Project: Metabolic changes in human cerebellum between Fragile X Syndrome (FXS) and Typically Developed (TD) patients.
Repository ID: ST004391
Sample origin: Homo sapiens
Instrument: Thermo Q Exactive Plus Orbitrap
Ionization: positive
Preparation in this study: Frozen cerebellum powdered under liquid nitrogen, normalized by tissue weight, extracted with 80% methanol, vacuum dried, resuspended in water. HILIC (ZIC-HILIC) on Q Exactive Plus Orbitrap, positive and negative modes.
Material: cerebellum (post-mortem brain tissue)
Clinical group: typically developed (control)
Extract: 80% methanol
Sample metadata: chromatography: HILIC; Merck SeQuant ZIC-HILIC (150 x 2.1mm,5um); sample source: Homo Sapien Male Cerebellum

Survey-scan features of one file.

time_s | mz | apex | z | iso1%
284 | 114.062 | 5.6e5 | - | -
284 | 92.037 | 4.3e5 | - | -
284 | 90.092 | 4.2e5 | - | -
284 | 152.022 | 2.3e5 | - | -
286 | 218.139 | 9.4e5 | 1 | 10
287 | 144.982 | 1.5e6 | - | -
287 | 146.980 | 6.7e5 | - | -
287 | 325.154 | 4.6e5 | 1 | 13
290 | 92.037 | 4.4e5 | - | -
290 | 298.114 | 3.5e5 | 1 | 14
290 | 114.092 | 2.8e5 | - | -
291 | 166.086 | 3.4e7 | 1 | 10
291 | 120.081 | 1.5e7 | 1 | 9
291 | 171.113 | 1.7e6 | - | -
291 | 250.051 | 1.3e6 | 1 | 7
291 | 234.077 | 1.1e6 | 1 | 9
291 | 103.055 | 1.0e6 | 1 | 9
291 | 104.071 | 6.2e5 | - | -
291 | 333.169 | 5.6e5 | 1 | 10
291 | 90.092 | 4.9e5 | - | -
291 | 118.065 | 3.7e5 | - | -
291 | 149.060 | 2.8e5 | 1 | 11
291 | 131.049 | 2.5e5 | - | -
293 | 241.154 | 3.3e5 | 1 | 16
293 | 86.061 | 2.7e5 | - | -
294 | 88.076 | 5.0e6 | - | -
294 | 130.159 | 1.1e6 | - | -
296 | 229.155 | 1.4e6 | 1 | 11
296 | 95.061 | 4.4e5 | - | -
299 | 138.049 | 1.9e6 | - | -
299 | 159.028 | 1.3e6 | - | -
302 | 141.066 | 3.7e5 | - | -
303 | 74.097 | 6.4e6 | - | -
303 | 137.039 | 4.9e5 | - | -
305 | 171.149 | 3.3e6 | - | -
305 | 92.037 | 4.4e5 | - | -
306 | 137.046 | 1.6e8 | 1 | 5
306 | 273.084 | 3.9e5 | - | -
306 | 83.061 | 3.7e5 | - | -
306 | 110.035 | 2.6e5 | - | -
306 | 89.079 | 2.6e5 | - | -
307 | 182.104 | 1.0e7 | 1 | 8
307 | 159.028 | 5.8e6 | 1 | 6
307 | 113.108 | 4.2e6 | - | -
307 | 138.043 | 2.4e6 | 1 | 7
307 | 295.066 | 2.0e6 | 1 | 9
307 | 111.092 | 5.2e5 | - | -
307 | 132.102 | 4.9e5 | - | -
307 | 178.072 | 3.0e5 | - | -
307 | 87.092 | 2.7e5 | - | -
307 | 119.035 | 2.5e5 | - | -
309 | 115.123 | 9.2e5 | - | -
309 | 137.042 | 8.7e5 | - | -
309 | 169.097 | 2.8e5 | - | -
310 | 137.037 | 2.6e5 | - | -
312 | 175.002 | 3.3e6 | - | -
312 | 146.980 | 2.3e5 | - | -
313 | 88.076 | 4.9e6 | - | -
313 | 177.000 | 2.5e5 | - | -
315 | 86.097 | 3.7e6 | - | -
315 | 144.102 | 5.1e5 | - | -
315 | 114.092 | 2.7e5 | - | -
315 | 89.108 | 2.4e5 | - | -
316 | 74.097 | 6.4e6 | - | -
316 | 171.113 | 1.5e6 | - | -
318 | 130.159 | 1.1e6 | - | -
318 | 268.140 | 9.7e5 | 1 | 10
319 | 86.097 | 9.3e6 | 1 | 6
319 | 262.165 | 5.2e5 | 1 | 12
320 | 132.102 | 3.9e7 | 1 | 0
320 | 133.105 | 2.6e6 | 1 | 3
320 | 171.113 | 1.7e6 | - | -
320 | 144.102 | 1.1e6 | 1 | 8
320 | 270.074 | 4.3e5 | 1 | 8
320 | 158.096 | 4.3e5 | - | -
320 | 228.098 | 3.6e5 | 1 | 13
320 | 114.092 | 2.9e5 | - | -
322 | 122.081 | 6.3e6 | 1 | 5
322 | 333.169 | 6.9e5 | 1 | 13
322 | 90.092 | 4.6e5 | - | -
323 | 86.097 | 9.7e6 | 1 | 5
323 | 104.071 | 7.8e5 | - | -
325 | 139.123 | 3.8e5 | - | -
326 | 75.100 | 3.4e5 | - | -
328 | 95.061 | 4.0e5 | - | -
329 | 118.086 | 8.8e5 | - | -
331 | 130.050 | 2.3e5 | - | -
332 | 186.112 | 9.2e5 | 1 | 9
334 | 204.123 | 3.7e7 | 1 | 10
334 | 198.087 | 6.5e5 | 1 | 8
334 | 90.092 | 5.0e5 | - | -
335 | 219.097 | 2.2e6 | 1 | 9
336 | 86.097 | 7.5e6 | 1 | 6
336 | 150.058 | 7.0e5 | - | -
336 | 92.037 | 4.1e5 | - | -
336 | 130.050 | 3.8e5 | 1 | 7
336 | 241.079 | 2.3e5 | - | -
338 | 119.090 | 9.3e5 | - | -
338 | 141.066 | 4.9e5 | - | -
339 | 86.097 | 7.9e6 | 1 | 6
339 | 122.081 | 5.9e6 | - | -
339 | 269.088 | 1.3e6 | 1 | 10
339 | 307.044 | 1.1e6 | 1 | 13
339 | 291.070 | 8.8e5 | 1 | 11
341 | 171.113 | 1.6e6 | - | -
341 | 87.092 | 2.4e5 | - | -
342 | 141.066 | 7.4e5 | 1 | 6
342 | 123.055 | 4.2e5 | - | -
344 | 118.086 | 4.7e7 | 1 | 0
344 | 119.090 | 2.4e6 | 1 | 3
344 | 104.071 | 7.1e5 | - | -
344 | 175.071 | 6.6e5 | 1 | 6
347 | 150.058 | 1.9e7 | 1 | 0
347 | 74.097 | 7.4e6 | - | -
347 | 133.032 | 5.3e6 | 1 | 5
347 | 104.053 | 1.3e6 | 1 | 5
347 | 151.062 | 1.0e6 | 1 | 7
347 | 247.092 | 6.5e5 | 1 | 14
347 | 90.092 | 4.5e5 | - | -
347 | 104.107 | 4.0e5 | - | -
347 | 96.081 | 2.5e5 | - | -
347 | 102.055 | 2.3e5 | - | -
350 | 74.097 | 6.5e6 | - | -
350 | 205.097 | 5.1e6 | 1 | 13
350 | 188.071 | 3.9e6 | 1 | 13
350 | 115.123 | 8.2e5 | - | -
351 | 248.149 | 1.3e6 | 1 | 11
354 | 130.159 | 1.6e6 | - | -
354 | 92.037 | 3.9e5 | - | -
355 | 156.991 | 1.2e6 | - | -
355 | 90.092 | 4.6e5 | - | -
355 | 189.087 | 4.5e5 | 1 | 9
357 | 88.076 | 4.7e6 | - | -
357 | 139.050 | 3.3e5 | - | -
357 | 194.048 | 3.0e5 | - | -
358 | 201.087 | 4.0e5 | 1 | 12
358 | 95.061 | 3.6e5 | - | -
361 | 156.991 | 1.2e6 | - | -
364 | 139.050 | 9.6e5 | 1 | 7
364 | 267.155 | 3.3e5 | 1 | 10
366 | 204.087 | 7.5e5 | 1 | 9
366 | 222.097 | 4.2e5 | 1 | 11
366 | 186.076 | 2.9e5 | - | -
366 | 138.055 | 2.5e5 | - | -
369 | 282.120 | 8.1e5 | 1 | 11
369 | 275.124 | 3.0e5 | 1 | 14
369 | 162.112 | 2.9e5 | - | -
370 | 74.097 | 6.8e6 | - | -
373 | 157.061 | 4.3e5 | 1 | 8
374 | 88.076 | 4.4e6 | - | -
374 | 171.113 | 1.2e6 | - | -
377 | 90.092 | 4.5e5 | - | -
377 | 152.057 | 2.6e5 | - | -
379 | 129.102 | 4.4e5 | - | -
380 | 187.108 | 2.0e6 | 1 | 9
380 | 130.159 | 1.1e6 | - | -
382 | 74.097 | 7.2e6 | 1 | 5
382 | 104.071 | 1.2e6 | 1 | 4
382 | 203.139 | 3.8e5 | 1 | 10
383 | 72.081 | 3.6e6 | - | -
383 | 171.149 | 3.1e6 | - | -
385 | 122.081 | 5.9e6 | - | -
385 | 171.113 | 1.3e6 | - | -
385 | 92.037 | 4.0e5 | - | -
386 | 234.077 | 1.7e6 | 1 | 7
386 | 244.079 | 4.6e5 | 1 | 11
388 | 100.112 | 7.0e5 | - | -
388 | 170.092 | 4.1e5 | 1 | 8
388 | 130.086 | 3.2e5 | 1 | 8
389 | 118.087 | 1.9e7 | 1 | 0
389 | 88.076 | 4.9e6 | - | -
389 | 119.090 | 1.1e6 | 1 | 9
389 | 92.037 | 3.6e5 | - | -
389 | 256.059 | 2.6e5 | 1 | 8
392 | 72.081 | 5.6e6 | 1 | 5
393 | 217.118 | 4.4e5 | 1 | 11
396 | 90.092 | 7.2e5 | 1 | 5
396 | 83.061 | 3.2e5 | - | -
399 | 310.176 | 3.2e5 | 1 | 23
401 | 116.066 | 5.6e5 | - | -
404 | 144.982 | 2.2e6 | - | -
404 | 146.980 | 9.6e5 | - | -
405 | 74.097 | 8.5e6 | - | -
405 | 130.159 | 1.1e6 | - | -
405 | 139.123 | 3.1e5 | - | -
405 | 114.092 | 2.7e5 | - | -
407 | 116.071 | 1.8e8 | 1 | 0
407 | 113.108 | 3.7e6 | - | -
407 | 117.068 | 7.0e5 | 1 | 7
407 | 327.158 | 5.6e5 | 1 | 14
407 | 92.037 | 3.8e5 | 1 | 8
408 | 70.066 | 5.5e6 | 1 | 7
408 | 203.139 | 5.1e5 | 1 | 12
408 | 129.102 | 4.7e5 | - | -
408 | 157.097 | 4.6e5 | - | -
408 | 163.053 | 2.4e5 | - | -
409 | 117.074 | 1.0e7 | 1 | 8
409 | 118.123 | 2.5e5 | - | -
411 | 116.058 | 2.9e5 | - | -
412 | 250.051 | 2.1e6 | - | -
412 | 136.076 | 2.0e6 | 1 | 8
412 | 189.123 | 9.4e5 | 1 | 12
412 | 147.044 | 4.1e5 | 1 | 8
412 | 119.049 | 3.7e5 | - | -
412 | 241.155 | 3.3e5 | 1 | 15
412 | 206.102 | 2.3e5 | - | -
414 | 182.081 | 1.2e7 | 1 | 10
414 | 74.097 | 7.0e6 | - | -
414 | 165.055 | 2.2e6 | 1 | 11
414 | 123.044 | 7.0e5 | 1 | 7
414 | 72.081 | 5.4e5 | - | -
414 | 95.061 | 3.6e5 | 1 | 8
420 | 122.081 | 5.6e6 | - | -
420 | 171.113 | 1.3e6 | - | -
420 | 104.071 | 6.6e5 | - | -
421 | 149.023 | 2.9e5 | - | -
423 | 88.076 | 4.8e6 | - | -
424 | 229.155 | 1.8e6 | 1 | 12
424 | 156.991 | 1.6e6 | - | -
425 | 90.092 | 5.2e5 | - | -
427 | 92.037 | 4.1e5 | - | -
430 | 88.076 | 5.1e6 | - | -
430 | 146.118 | 1.6e6 | - | -
431 | 162.112 | 1.2e8 | 1 | 8
431 | 156.991 | 1.7e6 | - | -
431 | 163.110 | 4.2e5 | - | -
433 | 115.964 | 3.4e5 | - | -
433 | 114.092 | 2.5e5 | - | -
434 | 146.118 | 3.0e6 | 1 | 7
434 | 160.133 | 1.2e6 | 1 | 9
434 | 130.159 | 9.8e5 | - | -
434 | 72.081 | 4.9e5 | - | -
434 | 194.118 | 3.3e5 | - | -
434 | 89.080 | 2.4e5 | - | -
436 | 171.149 | 3.3e6 | - | -
436 | 173.092 | 1.5e6 | 1 | 8
437 | 244.129 | 2.8e5 | 1 | 12
440 | 74.097 | 7.5e6 | - | -
440 | 104.071 | 1.2e6 | - | -
440 | 166.053 | 3.7e5 | - | -
443 | 90.092 | 5.1e5 | - | -
444 | 88.076 | 4.8e6 | - | -
446 | 74.097 | 7.4e6 | - | -
447 | 247.058 | 3.5e5 | 1 | 8
449 | 203.103 | 2.4e5 | 1 | 10
450 | 254.069 | 2.6e5 | - | -
453 | 262.128 | 5.2e5 | 1 | 15
453 | 257.153 | 2.3e5 | 1 | 9
455 | 205.068 | 6.9e5 | 1 | 8
458 | 171.149 | 3.2e6 | - | -
459 | 113.108 | 2.9e6 | - | -
463 | 88.076 | 4.6e6 | - | -
465 | 156.991 | 1.6e6 | - | -
465 | 120.066 | 9.8e5 | - | -
465 | 247.140 | 5.9e5 | 1 | 11
465 | 149.023 | 2.9e5 | - | -
466 | 122.081 | 4.9e6 | - | -
466 | 191.103 | 3.2e5 | - | -
466 | 106.087 | 2.2e5 | - | -
468 | 260.172 | 3.0e5 | 1 | 13
469 | 111.092 | 4.2e5 | - | -
469 | 310.113 | 3.8e5 | - | -
469 | 333.169 | 3.5e5 | 1 | 14
471 | 250.051 | 1.7e6 | 1 | 8
471 | 102.055 | 1.3e6 | 1 | 5
471 | 234.077 | 1.0e6 | 1 | 10
471 | 176.092 | 3.4e5 | - | -
471 | 164.029 | 2.9e5 | - | -
472 | 120.066 | 7.5e6 | 1 | 4
472 | 156.077 | 4.8e6 | 1 | 6
472 | 90.055 | 7.8e5 | - | -
472 | 214.012 | 4.5e5 | - | -
472 | 158.096 | 4.2e5 | - | -
472 | 139.988 | 2.9e5 | - | -
474 | 74.097 | 7.9e6 | - | -
474 | 88.076 | 4.7e6 | - | -
474 | 110.072 | 8.7e5 | - | -
475 | 209.033 | 2.6e5 | - | -
476 | 253.023 | 4.1e5 | - | -
478 | 133.074 | 9.6e6 | - | -
478 | 132.049 | 4.7e5 | - | -
478 | 123.041 | 2.7e5 | - | -
479 | 132.029 | 4.8e5 | - | -
481 | 90.055 | 1.7e7 | 1 | 4
482 | 132.077 | 1.3e9 | 1 | 0
482 | 133.080 | 5.8e7 | 1 | 1
482 | 133.074 | 1.4e7 | 1 | 5
482 | 263.146 | 1.2e7 | 1 | 7
482 | 114.066 | 5.2e6 | - | -
482 | 129.066 | 5.0e6 | - | -
482 | 280.092 | 1.3e6 | - | -
482 | 154.059 | 1.0e6 | - | -
482 | 343.164 | 9.5e5 | - | -
482 | 170.033 | 7.1e5 | - | -
482 | 285.128 | 5.1e5 | - | -
482 | 264.143 | 4.0e5 | - | -
484 | 258.110 | 1.5e7 | 1 | 9
484 | 389.179 | 8.8e5 | - | -
484 | 87.056 | 2.9e5 | - | -
484 | 87.079 | 2.4e5 | - | -
485 | 132.081 | 6.1e6 | - | -
485 | 132.070 | 2.6e6 | - | -
485 | 132.061 | 2.6e6 | - | -
485 | 132.091 | 2.2e6 | - | -
485 | 132.067 | 1.3e6 | - | -
485 | 296.066 | 7.6e5 | - | -
485 | 136.048 | 5.5e5 | - | -
485 | 115.051 | 3.6e5 | - | -
487 | 132.085 | 1.4e6 | - | -
488 | 104.107 | 3.6e5 | - | -
489 | 129.066 | 1.5e7 | 1 | 6
489 | 113.108 | 2.7e6 | - | -
489 | 114.067 | 2.0e6 | - | -
489 | 83.061 | 1.5e6 | - | -
489 | 264.119 | 4.3e5 | - | -
489 | 206.048 | 2.4e5 | - | -
491 | 147.076 | 4.0e7 | - | -
491 | 74.097 | 8.2e6 | 1 | 6
491 | 131.053 | 1.5e6 | - | -
492 | 84.045 | 5.2e6 | - | -
492 | 340.153 | 2.4e5 | - | -
492 | 244.023 | 2.3e5 | - | -
494 | 88.076 | 5.0e6 | - | -
494 | 169.058 | 2.0e6 | - | -
494 | 185.032 | 7.7e5 | - | -
494 | 100.113 | 6.7e5 | - | -
494 | 90.092 | 5.5e5 | - | -
494 | 151.048 | 2.3e5 | - | -
495 | 131.053 | 2.4e6 | - | -
495 | 101.071 | 7.7e5 | - | -
495 | 139.123 | 5.1e5 | - | -
495 | 95.061 | 3.9e5 | - | -
495 | 115.123 | 2.5e5 | - | -
495 | 210.197 | 2.3e5 | - | -
497 | 147.076 | 5.8e7 | 1 | 0
497 | 130.050 | 3.9e7 | 1 | 0
497 | 74.097 | 8.7e6 | - | -
497 | 84.045 | 5.8e6 | 1 | 5
497 | 148.080 | 3.2e6 | 1 | 12
497 | 113.108 | 2.8e6 | - | -
497 | 171.076 | 1.1e6 | 1 | 8
497 | 146.093 | 5.8e5 | 1 | 16
497 | 148.073 | 4.8e5 | - | -
497 | 110.027 | 2.9e5 | - | -
499 | 126.022 | 7.9e6 | 1 | 2
501 | 72.081 | 4.1e5 | - | -
501 | 148.004 | 3.5e5 | - | -
501 | 163.133 | 2.6e5 | - | -
502 | 122.081 | 3.9e6 | - | -
502 | 171.149 | 3.5e6 | - | -
502 | 133.061 | 2.0e6 | 1 | 5
502 | 149.023 | 3.4e5 | - | -
504 | 169.986 | 2.8e5 | - | -
505 | 261.144 | 4.0e5 | 1 | 14
507 | 104.071 | 2.0e6 | - | -
507 | 155.043 | 2.8e5 | - | -
508 | 88.076 | 4.7e6 | - | -
510 | 86.061 | 1.6e6 | - | -
510 | 130.159 | 9.5e5 | - | -
511 | 156.991 | 1.6e6 | - | -
511 | 158.986 | 6.9e5 | - | -
511 | 115.964 | 3.0e5 | - | -
513 | 86.061 | 5.6e6 | - | -
513 | 190.071 | 1.3e6 | 1 | 8
513 | 264.119 | 5.0e5 | 1 | 10
513 | 235.129 | 2.8e5 | - | -
513 | 172.060 | 2.4e5 | - | -
516 | 106.050 | 1.2e6 | - | -
517 | 104.071 | 2.7e7 | 1 | 5
517 | 128.071 | 2.6e5 | - | -
517 | 139.988 | 2.5e5 | - | -
518 | 87.045 | 6.6e6 | 1 | 4
518 | 122.081 | 4.7e6 | - | -
518 | 118.087 | 4.6e5 | - | -
518 | 202.071 | 3.8e5 | 1 | 10
520 | 106.050 | 2.1e6 | 1 | 4
520 | 227.114 | 1.2e6 | 1 | 9
520 | 102.055 | 9.3e5 | - | -
520 | 132.077 | 8.9e5 | - | -
520 | 256.093 | 6.7e5 | 1 | 14
520 | 315.158 | 3.9e5 | 1 | 11
520 | 214.012 | 3.4e5 | - | -
521 | 84.045 | 5.7e6 | - | -
521 | 308.091 | 6.2e5 | 1 | 11
521 | 76.040 | 4.6e5 | - | -
521 | 175.071 | 3.6e5 | - | -
521 | 365.105 | 3.4e5 | 1 | 20
521 | 192.024 | 3.1e5 | - | -
521 | 148.053 | 2.8e5 | - | -
521 | 381.079 | 2.4e5 | - | -
523 | 74.097 | 7.7e6 | 1 | 6
523 | 250.051 | 2.2e6 | 1 | 7
523 | 234.077 | 1.0e6 | 1 | 8
523 | 92.037 | 3.8e5 | - | -
523 | 333.169 | 3.4e5 | 1 | 10
524 | 122.081 | 5.7e6 | - | -
524 | 171.149 | 3.6e6 | - | -
524 | 118.061 | 1.1e6 | - | -
524 | 238.045 | 1.0e6 | 1 | 6
524 | 254.019 | 4.9e5 | - | -
